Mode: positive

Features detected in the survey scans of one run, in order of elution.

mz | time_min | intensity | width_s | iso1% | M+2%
937.586 | 15.74 | 2.3e1 | 4 | - | -
478.434 | 15.74 | 2.0e1 | 3 | - | -
667.697 | 15.74 | 1.9e1 | 5 | - | -
648.645 | 15.75 | 5.6e1 | 10 | - | -
589.560 | 15.75 | 3.7e1 | 7 | - | -
688.675 | 15.75 | 3.4e1 | 12 | - | -
541.541 | 15.75 | 4.5e1 | 4 | - | -
635.616 | 15.75 | 3.5e1 | 9 | - | -
617.584 | 15.75 | 3.2e1 | 3 | - | -
598.520 | 15.75 | 3.1e1 | 7 | - | -
514.525 | 15.75 | 2.5e1 | 5 | - | -
560.516 | 15.76 | 6.5e1 | 18 | - | -
567.564 | 15.76 | 5.9e1 | 19 | - | -
658.629 | 15.76 | 5.4e1 | 7 | - | -
142.991 | 15.76 | 4.1e1 | 4 | - | -
523.505 | 15.76 | 4.0e1 | 4 | - | -
583.594 | 15.76 | 3.8e1 | 11 | - | -
492.457 | 15.76 | 3.6e1 | 7 | - | -
500.509 | 15.76 | 2.5e1 | 3 | - | -
100.961 | 15.76 | 1.5e1 | 2 | - | -
529.240 | 15.76 | 1.3e1 | 3 | - | -
661.655 | 15.77 | 3.4e1 | 4 | - | -
102.090 | 15.77 | 1.4e1 | 8 | - | -
482.467 | 15.78 | 5.4e1 | 5 | - | -
539.529 | 15.78 | 5.0e1 | 4 | - | -
506.463 | 15.78 | 4.4e1 | 4 | 53 | -
625.640 | 15.78 | 3.3e1 | 6 | - | -
165.990 | 15.78 | 3.0e1 | 9 | - | -
284.915 | 15.78 | 2.6e1 | 5 | - | -
627.558 | 15.78 | 1.6e1 | 6 | - | -
542.455 | 15.78 | 1.3e1 | 4 | - | -
512.519 | 15.79 | 6.4e1 | 17 | - | -
607.590 | 15.79 | 5.0e1 | 2 | - | -
649.652 | 15.79 | 3.1e1 | 4 | - | -
115.964 | 15.79 | 2.6e1 | 7 | - | -
440.414 | 15.79 | 2.2e1 | 10 | - | -
694.688 | 15.79 | 2.2e1 | 6 | - | -
114.015 | 15.79 | 1.6e1 | 11 | - | -
656.619 | 15.80 | 3.9e1 | 6 | 46 | -
468.455 | 15.80 | 2.8e1 | 5 | - | -
547.507 | 15.80 | 2.6e1 | 16 | - | -
464.408 | 15.80 | 1.4e1 | 4 | - | -
593.581 | 15.80 | 6.3e1 | 5 | - | -
186.978 | 15.80 | 5.9e1 | 8 | - | -
395.224 | 15.80 | 4.1e1 | 5 | - | -
523.493 | 15.80 | 3.6e1 | 4 | - | -
639.651 | 15.80 | 3.4e1 | 4 | - | -
163.989 | 15.80 | 2.9e1 | 5 | - | -
393.228 | 15.80 | 2.8e1 | 3 | - | -
397.216 | 15.80 | 2.1e1 | 3 | - | -
726.662 | 15.80 | 1.9e1 | 4 | - | -
563.533 | 15.81 | 5.0e1 | 17 | - | -
605.581 | 15.81 | 5.0e1 | 18 | - | -
619.604 | 15.81 | 4.3e1 | 7 | - | -
672.628 | 15.81 | 3.8e1 | 10 | - | -
647.631 | 15.81 | 3.7e1 | 5 | - | -
686.658 | 15.81 | 3.3e1 | 6 | - | -
544.476 | 15.81 | 2.8e1 | 7 | - | -
513.513 | 15.81 | 2.8e1 | 4 | - | -
628.582 | 15.82 | 5.2e1 | 3 | - | -
541.546 | 15.82 | 4.1e1 | 18 | - | -
584.525 | 15.82 | 3.5e1 | 5 | - | -
527.534 | 15.82 | 3.3e1 | 9 | - | -
558.504 | 15.82 | 3.2e1 | 3 | - | -
352.189 | 15.82 | 1.9e1 | 5 | - | -
186.981 | 15.83 | 5.6e1 | 6 | - | -
595.597 | 15.83 | 4.8e1 | 11 | - | -
575.534 | 15.83 | 4.0e1 | 10 | - | -
623.618 | 15.83 | 3.9e1 | 3 | - | -
146.981 | 15.83 | 3.8e1 | 9 | - | -
556.473 | 15.83 | 3.3e1 | 4 | - | -
470.468 | 15.83 | 3.0e1 | 9 | - | -
937.597 | 15.83 | 2.8e1 | 6 | - | -
453.786 | 15.83 | 2.6e1 | 4 | - | -
147.938 | 15.83 | 2.1e1 | 3 | - | -
744.732 | 15.83 | 1.5e1 | 6 | - | -
109.521 | 15.83 | 1.2e1 | 4 | - | -
581.586 | 15.84 | 5.7e1 | 13 | - | -
146.979 | 15.84 | 4.7e1 | 4 | - | -
569.580 | 15.84 | 4.4e1 | 8 | - | -
100.013 | 15.84 | 3.0e1 | 9 | - | -
680.683 | 15.84 | 2.8e1 | 9 | - | -
621.611 | 15.85 | 5.1e1 | 18 | - | -
541.558 | 15.85 | 4.4e1 | 5 | - | -
642.593 | 15.85 | 3.7e1 | 6 | - | -
691.685 | 15.85 | 1.8e1 | 5 | - | -
490.424 | 15.85 | 1.7e1 | 6 | - | -
113.517 | 15.85 | 1.3e1 | 9 | - | -
546.498 | 15.86 | 5.8e1 | 5 | - | -
607.601 | 15.86 | 5.2e1 | 8 | - | -
614.567 | 15.86 | 4.8e1 | 9 | - | -
664.660 | 15.86 | 4.6e1 | 14 | - | -
518.468 | 15.86 | 3.9e1 | 6 | - | -
617.577 | 15.86 | 3.4e1 | 8 | - | -
561.515 | 15.86 | 3.2e1 | 8 | - | -
677.672 | 15.86 | 2.2e1 | 7 | - | -
498.500 | 15.86 | 5.3e1 | 7 | - | -
577.547 | 15.86 | 5.1e1 | 14 | - | -
542.557 | 15.86 | 3.6e1 | 16 | - | -
407.338 | 15.86 | 3.0e1 | 3 | - | -
521.480 | 15.86 | 2.4e1 | 3 | - | -
154.988 | 15.86 | 2.3e1 | 8 | - | -
142.958 | 15.86 | 1.5e1 | 9 | - | -
611.623 | 15.87 | 3.4e1 | 13 | - | -
500.513 | 15.87 | 2.9e1 | 5 | - | -
509.486 | 15.87 | 2.8e1 | 7 | - | -
698.654 | 15.87 | 2.3e1 | 6 | - | -
563.527 | 15.88 | 4.6e1 | 7 | - | -
532.483 | 15.88 | 4.6e1 | 8 | - | -
555.565 | 15.88 | 4.6e1 | 24 | - | -
633.607 | 15.88 | 3.5e1 | 5 | - | -
625.645 | 15.88 | 3.0e1 | 7 | - | -
694.717 | 15.88 | 1.6e1 | 6 | - | -
149.932 | 15.88 | 1.5e1 | 7 | - | -
586.535 | 15.89 | 5.0e1 | 16 | - | -
690.686 | 15.89 | 3.9e1 | 14 | - | -
671.616 | 15.89 | 1.5e1 | 4 | - | -
301.134 | 15.89 | 1.3e1 | 3 | - | -
469.458 | 15.89 | 1.0e1 | 4 | - | -
610.630 | 15.90 | 5.7e1 | 4 | - | -
537.526 | 15.90 | 4.1e1 | 10 | - | -
506.470 | 15.90 | 3.9e1 | 12 | - | -
670.633 | 15.90 | 3.5e1 | 10 | - | -
544.489 | 15.90 | 3.0e1 | 5 | - | -
629.580 | 15.90 | 2.4e1 | 3 | - | -
487.354 | 15.90 | 2.1e1 | 4 | - | -
450.406 | 15.90 | 1.4e1 | 4 | - | -
109.021 | 15.90 | 1.0e1 | 10 | - | -
688.676 | 15.91 | 4.1e1 | 4 | 55 | -
668.628 | 15.91 | 2.9e1 | 3 | - | -
115.962 | 15.91 | 2.7e1 | 3 | - | -
138.983 | 15.91 | 2.4e1 | 4 | - | -
456.458 | 15.91 | 2.0e1 | 3 | - | -
137.967 | 15.91 | 1.4e1 | 13 | - | -
660.636 | 15.91 | 5.3e1 | 16 | - | -
186.979 | 15.91 | 5.1e1 | 27 | - | -
436.371 | 15.91 | 2.7e1 | 5 | - | -
497.492 | 15.91 | 2.5e1 | 4 | - | -
101.007 | 15.91 | 1.9e1 | 4 | - | -
567.564 | 15.92 | 6.4e1 | 4 | - | -
600.547 | 15.92 | 5.6e1 | 21 | - | -
674.654 | 15.92 | 4.8e1 | 27 | - | -
241.888 | 15.92 | 3.9e1 | 6 | - | -
484.475 | 15.92 | 3.2e1 | 6 | - | -
570.593 | 15.92 | 3.1e1 | 6 | - | -
643.601 | 15.92 | 2.3e1 | 5 | - | -
699.656 | 15.92 | 1.4e1 | 4 | - | -
129.991 | 15.92 | 1.3e1 | 8 | - | -
441.316 | 15.93 | 4.7e1 | 6 | - | -
509.495 | 15.93 | 2.9e1 | 9 | - | -
719.667 | 15.93 | 1.1e1 | 4 | - | -
574.536 | 15.94 | 6.4e1 | 9 | - | -
624.641 | 15.94 | 5.6e1 | 6 | - | -
565.544 | 15.94 | 5.5e1 | 8 | - | -
549.518 | 15.94 | 4.3e1 | 17 | - | -
673.651 | 15.94 | 2.4e1 | 7 | - | -
657.623 | 15.94 | 2.1e1 | 8 | - | -
730.696 | 15.94 | 1.4e1 | 3 | - | -
149.930 | 15.94 | 1.3e1 | 5 | - | -
570.578 | 15.95 | 3.7e1 | 4 | - | -
661.639 | 15.95 | 3.3e1 | 16 | - | -
453.787 | 15.95 | 2.8e1 | 6 | - | -
519.473 | 15.95 | 2.0e1 | 6 | - | -
101.962 | 15.95 | 1.1e1 | 6 | - | -
532.481 | 15.96 | 4.1e1 | 15 | - | -
642.605 | 15.96 | 4.0e1 | 4 | - | -
142.987 | 15.96 | 3.3e1 | 4 | - | -
700.688 | 15.96 | 2.4e1 | 4 | - | -
101.010 | 15.96 | 1.7e1 | 7 | - | -
516.457 | 15.96 | 1.4e1 | 5 | - | -
542.461 | 15.96 | 1.2e1 | 4 | - | -
113.015 | 15.96 | 3.9e1 | 18 | - | -
589.561 | 15.96 | 3.8e1 | 3 | - | -
635.640 | 15.96 | 3.3e1 | 3 | - | -
675.667 | 15.96 | 2.7e1 | 7 | - | -
470.465 | 15.96 | 2.5e1 | 5 | - | -
513.514 | 15.96 | 2.5e1 | 6 | - | -
724.668 | 15.96 | 1.4e1 | 4 | - | -
676.671 | 15.97 | 5.2e1 | 9 | 64 | -
226.949 | 15.97 | 4.9e1 | 14 | - | -
577.555 | 15.97 | 4.4e1 | 8 | - | -
494.476 | 15.97 | 4.3e1 | 6 | - | -
573.511 | 15.97 | 2.3e1 | 5 | - | -
454.437 | 15.97 | 1.8e1 | 11 | - | -
129.985 | 15.97 | 1.6e1 | 7 | - | -
593.584 | 15.98 | 6.4e1 | 18 | - | -
146.982 | 15.98 | 5.3e1 | 17 | - | -
537.525 | 15.98 | 4.6e1 | 3 | - | -
527.537 | 15.98 | 3.2e1 | 8 | - | -
670.638 | 15.98 | 2.7e1 | 3 | - | -
684.646 | 15.98 | 2.6e1 | 5 | - | -
683.644 | 15.98 | 2.1e1 | 7 | - | -
546.499 | 15.99 | 5.3e1 | 8 | - | -
520.483 | 15.99 | 5.1e1 | 9 | - | -
523.499 | 15.99 | 3.5e1 | 11 | - | -
561.511 | 15.99 | 3.1e1 | 4 | - | -
535.510 | 15.99 | 2.9e1 | 5 | - | -
518.476 | 15.99 | 2.7e1 | 4 | - | -
704.692 | 15.99 | 2.6e1 | 7 | - | -
500.518 | 15.99 | 2.5e1 | 10 | - | -
427.329 | 15.99 | 2.5e1 | 7 | - | -
304.900 | 15.99 | 2.3e1 | 6 | - | -
644.609 | 16.00 | 6.3e1 | 26 | - | -
595.594 | 16.00 | 5.2e1 | 6 | - | -
583.588 | 16.00 | 4.5e1 | 10 | - | -
615.565 | 16.00 | 3.5e1 | 10 | - | -
243.887 | 16.00 | 2.7e1 | 8 | - | -
163.990 | 16.00 | 2.3e1 | 4 | - | -
466.426 | 16.00 | 2.0e1 | 3 | - | -
490.437 | 16.00 | 1.8e1 | 5 | - | -
140.956 | 16.00 | 1.5e1 | 4 | - | -
664.669 | 16.01 | 5.3e1 | 10 | - | -
688.658 | 16.01 | 4.1e1 | 5 | - | -
558.506 | 16.01 | 3.3e1 | 4 | - | -
556.575 | 16.01 | 3.1e1 | 6 | - | -
494.813 | 16.01 | 2.0e1 | 4 | - | -
569.579 | 16.02 | 4.7e1 | 10 | - | -
397.289 | 16.02 | 4.6e1 | 11 | - | -
700.666 | 16.02 | 3.0e1 | 9 | - | -
430.903 | 16.02 | 2.0e1 | 3 | - | -
444.449 | 16.02 | 1.3e1 | 7 | - | -
512.517 | 16.02 | 6.5e1 | 9 | - | -
581.580 | 16.02 | 6.5e1 | 13 | - | -
397.295 | 16.02 | 5.1e1 | 4 | - | -
583.603 | 16.02 | 5.0e1 | 5 | - | -
642.592 | 16.02 | 4.4e1 | 5 | - | -
539.546 | 16.02 | 4.2e1 | 4 | - | -
668.611 | 16.02 | 3.3e1 | 4 | - | -
665.663 | 16.02 | 2.6e1 | 5 | - | -
511.499 | 16.02 | 2.5e1 | 6 | - | -
497.484 | 16.02 | 2.4e1 | 3 | - | -
472.485 | 16.02 | 1.7e1 | 3 | - | -
440.421 | 16.02 | 1.3e1 | 5 | - | -
338.345 | 16.03 | 5.5e1 | 10 | - | -
628.591 | 16.03 | 5.2e1 | 4 | - | -
682.642 | 16.03 | 3.0e1 | 4 | - | -
421.330 | 16.03 | 1.5e1 | 3 | - | -
579.570 | 16.04 | 6.4e1 | 23 | - | -
226.952 | 16.04 | 5.1e1 | 4 | - | -
586.545 | 16.04 | 4.9e1 | 3 | - | -
658.624 | 16.04 | 4.8e1 | 5 | - | -
145.958 | 16.04 | 4.2e1 | 11 | - | -
453.791 | 16.04 | 2.8e1 | 5 | - | -
525.527 | 16.04 | 2.7e1 | 6 | - | -
726.682 | 16.04 | 1.9e1 | 5 | - | -
600.539 | 16.05 | 4.8e1 | 7 | - | -
551.531 | 16.05 | 4.6e1 | 13 | - | -
649.640 | 16.05 | 3.7e1 | 3 | - | -
494.467 | 16.05 | 3.6e1 | 4 | - | -
100.011 | 16.05 | 2.8e1 | 12 | - | -
575.527 | 16.05 | 2.8e1 | 6 | - | -
591.569 | 16.06 | 5.8e1 | 18 | - | -
656.621 | 16.06 | 4.2e1 | 7 | - | -
407.333 | 16.06 | 2.8e1 | 6 | - | -
559.509 | 16.06 | 2.3e1 | 6 | - | -
507.268 | 16.06 | 2.0e1 | 5 | - | -
498.503 | 16.07 | 5.3e1 | 17 | - | -
565.548 | 16.07 | 5.2e1 | 4 | - | -
638.641 | 16.07 | 5.0e1 | 4 | - | -
541.554 | 16.07 | 3.5e1 | 8 | - | -
528.543 | 16.07 | 3.1e1 | 2 | - | -
492.447 | 16.07 | 2.6e1 | 3 | - | -
399.307 | 16.07 | 2.5e1 | 4 | - | -
693.713 | 16.07 | 1.5e1 | 6 | - | -
619.591 | 16.07 | 4.8e1 | 9 | - | -
628.580 | 16.07 | 4.8e1 | 12 | - | -
670.640 | 16.07 | 3.4e1 | 6 | 62 | -
544.485 | 16.07 | 2.8e1 | 4 | - | -
523.510 | 16.07 | 2.8e1 | 4 | - | -
561.511 | 16.07 | 2.6e1 | 5 | - | -
304.894 | 16.07 | 2.5e1 | 3 | - | -
573.510 | 16.07 | 2.4e1 | 11 | - | -
110.518 | 16.07 | 1.5e1 | 6 | - | -
660.633 | 16.08 | 5.6e1 | 27 | - | -
565.558 | 16.08 | 5.5e1 | 12 | - | -
113.967 | 16.08 | 4.5e1 | 13 | - | -
506.473 | 16.08 | 3.5e1 | 6 | - | -
142.986 | 16.08 | 2.4e1 | 4 | - | -
101.509 | 16.08 | 1.7e1 | 7 | - | -
607.591 | 16.09 | 6.4e1 | 3 | - | -
508.486 | 16.09 | 5.7e1 | 15 | - | -
678.695 | 16.09 | 3.7e1 | 5 | - | -
704.710 | 16.09 | 3.3e1 | 5 | - | -
518.467 | 16.09 | 3.2e1 | 10 | - | -
494.817 | 16.09 | 1.9e1 | 3 | - | -
140.997 | 16.10 | 4.8e1 | 4 | - | -
690.693 | 16.10 | 3.9e1 | 9 | - | -
718.721 | 16.10 | 2.8e1 | 6 | - | -
468.455 | 16.10 | 2.8e1 | 7 | - | -
397.296 | 16.10 | 2.5e1 | 5 | - | -
515.534 | 16.10 | 1.4e1 | 6 | - | -
482.471 | 16.11 | 4.2e1 | 5 | - | -
556.580 | 16.11 | 3.8e1 | 9 | - | -
103.958 | 16.11 | 3.3e1 | 22 | - | -
163.991 | 16.11 | 1.6e1 | 3 | - | -
607.600 | 16.12 | 5.1e1 | 5 | - | -
645.627 | 16.12 | 2.8e1 | 6 | - | -
399.301 | 16.12 | 1.9e1 | 2 | - | -
449.355 | 16.12 | 1.1e1 | 4 | - | -
442.440 | 16.12 | 1.0e1 | 7 | - | -
586.537 | 16.13 | 5.0e1 | 8 | - | -
621.604 | 16.13 | 4.6e1 | 9 | - | -
443.323 | 16.13 | 1.9e1 | 4 | - | -
243.891 | 16.13 | 1.5e1 | 4 | - | -
542.565 | 16.13 | 2.9e1 | 10 | - | -
677.679 | 16.13 | 2.8e1 | 8 | - | -
653.686 | 16.13 | 2.6e1 | 4 | - | -
598.629 | 16.13 | 2.4e1 | 4 | - | -
362.921 | 16.13 | 2.0e1 | 5 | - | -
456.451 | 16.13 | 1.5e1 | 4 | - | -
115.964 | 16.13 | 1.3e1 | 5 | - | -
650.652 | 16.14 | 6.4e1 | 8 | - | -
539.533 | 16.14 | 4.7e1 | 8 | - | -
617.584 | 16.14 | 3.6e1 | 6 | - | -
647.638 | 16.14 | 3.5e1 | 6 | - | -
355.284 | 16.14 | 1.7e1 | 4 | - | -
481.437 | 16.14 | 1.1e1 | 4 | - | -
600.549 | 16.15 | 4.1e1 | 4 | - | -
690.674 | 16.15 | 3.8e1 | 4 | - | -
521.491 | 16.15 | 3.0e1 | 7 | - | -
511.511 | 16.15 | 2.9e1 | 9 | - | -
472.484 | 16.15 | 2.0e1 | 5 | - | -
534.500 | 16.16 | 6.6e1 | 16 | - | -
570.573 | 16.16 | 4.0e1 | 4 | - | -
589.545 | 16.16 | 3.9e1 | 6 | - | -
644.614 | 16.17 | 6.5e1 | 11 | - | -
584.620 | 16.17 | 2.6e1 | 4 | - | -
706.703 | 16.17 | 2.5e1 | 5 | - | -
517.432 | 16.17 | 2.0e1 | 4 | - | -
698.650 | 16.17 | 1.8e1 | 5 | - | -
478.427 | 16.17 | 1.6e1 | 5 | - | -
110.517 | 16.17 | 1.3e1 | 8 | - | -
492.444 | 16.18 | 2.6e1 | 4 | 50 | -
497.496 | 16.18 | 2.5e1 | 6 | - | -
105.953 | 16.18 | 1.4e1 | 7 | - | -
689.669 | 16.18 | 2.6e1 | 10 | - | -
615.550 | 16.18 | 2.6e1 | 6 | - | -
575.412 | 16.18 | 1.6e1 | 2 | - | -
658.626 | 16.19 | 5.4e1 | 11 | - | -
520.486 | 16.19 | 4.7e1 | 14 | - | -
142.994 | 16.19 | 2.4e1 | 6 | - | -
526.419 | 16.19 | 1.2e1 | 4 | - | -
648.640 | 16.20 | 6.6e1 | 25 | - | -
628.568 | 16.20 | 4.2e1 | 5 | - | -
692.703 | 16.20 | 3.7e1 | 4 | - | -
547.507 | 16.20 | 2.0e1 | 5 | - | -
326.883 | 16.20 | 1.2e1 | 6 | - | -
591.570 | 16.21 | 5.6e1 | 19 | - | -
662.649 | 16.21 | 5.5e1 | 12 | - | -
577.548 | 16.21 | 5.3e1 | 12 | - | -
674.659 | 16.21 | 5.0e1 | 21 | - | -
619.597 | 16.21 | 4.6e1 | 6 | - | -
551.538 | 16.21 | 4.2e1 | 4 | - | -
494.465 | 16.21 | 4.0e1 | 21 | - | -
715.705 | 16.21 | 1.8e1 | 4 | - | -
656.604 | 16.22 | 4.6e1 | 5 | - | -
661.643 | 16.22 | 3.4e1 | 6 | - | -
685.644 | 16.22 | 1.9e1 | 3 | - | -
243.888 | 16.22 | 1.4e1 | 4 | - | -
610.609 | 16.23 | 6.2e1 | 6 | - | -
581.575 | 16.23 | 5.8e1 | 9 | - | -
614.558 | 16.23 | 4.9e1 | 6 | - | -
664.663 | 16.23 | 4.9e1 | 4 | - | -
656.614 | 16.23 | 3.6e1 | 10 | - | -
653.678 | 16.23 | 1.8e1 | 5 | - | -
734.781 | 16.23 | 1.7e1 | 4 | - | -
634.882 | 16.23 | 1.7e1 | 6 | - | -
603.573 | 16.24 | 3.3e1 | 7 | - | -
112.519 | 16.24 | 2.5e1 | 5 | - | -
136.024 | 16.24 | 1.9e1 | 3 | - | -
609.617 | 16.24 | 4.7e1 | 9 | - | -
482.473 | 16.24 | 3.5e1 | 3 | - | -
399.312 | 16.24 | 2.8e1 | 4 | - | -
710.662 | 16.24 | 2.1e1 | 4 | - | -
143.963 | 16.25 | 6.0e1 | 3 | - | -
579.565 | 16.25 | 5.7e1 | 3 | - | -
508.489 | 16.25 | 4.9e1 | 13 | - | -
652.654 | 16.25 | 4.8e1 | 6 | - | -
642.585 | 16.25 | 4.4e1 | 4 | - | -
140.996 | 16.25 | 4.1e1 | 5 | - | -
702.675 | 16.25 | 3.9e1 | 5 | - | -
142.989 | 16.25 | 2.1e1 | 3 | - | -
517.448 | 16.25 | 1.8e1 | 4 | - | -
414.272 | 16.25 | 1.0e1 | 5 | - | -
686.654 | 16.26 | 3.9e1 | 5 | - | -
586.527 | 16.26 | 3.8e1 | 9 | - | -
612.543 | 16.26 | 3.0e1 | 5 | - | -
487.354 | 16.26 | 2.7e1 | 5 | - | -
643.600 | 16.26 | 2.5e1 | 5 | - | -
689.681 | 16.26 | 2.3e1 | 4 | - | -
100.011 | 16.26 | 1.9e1 | 4 | - | -
633.613 | 16.27 | 4.4e1 | 16 | - | -
690.693 | 16.27 | 4.3e1 | 4 | - | -
486.489 | 16.27 | 2.9e1 | 8 | - | -
629.592 | 16.27 | 2.8e1 | 5 | - | -
700.681 | 16.27 | 2.7e1 | 8 | - | -
513.518 | 16.27 | 2.4e1 | 8 | - | -
509.473 | 16.27 | 2.3e1 | 4 | - | -
492.451 | 16.27 | 1.9e1 | 4 | - | -
605.583 | 16.28 | 5.1e1 | 13 | - | -
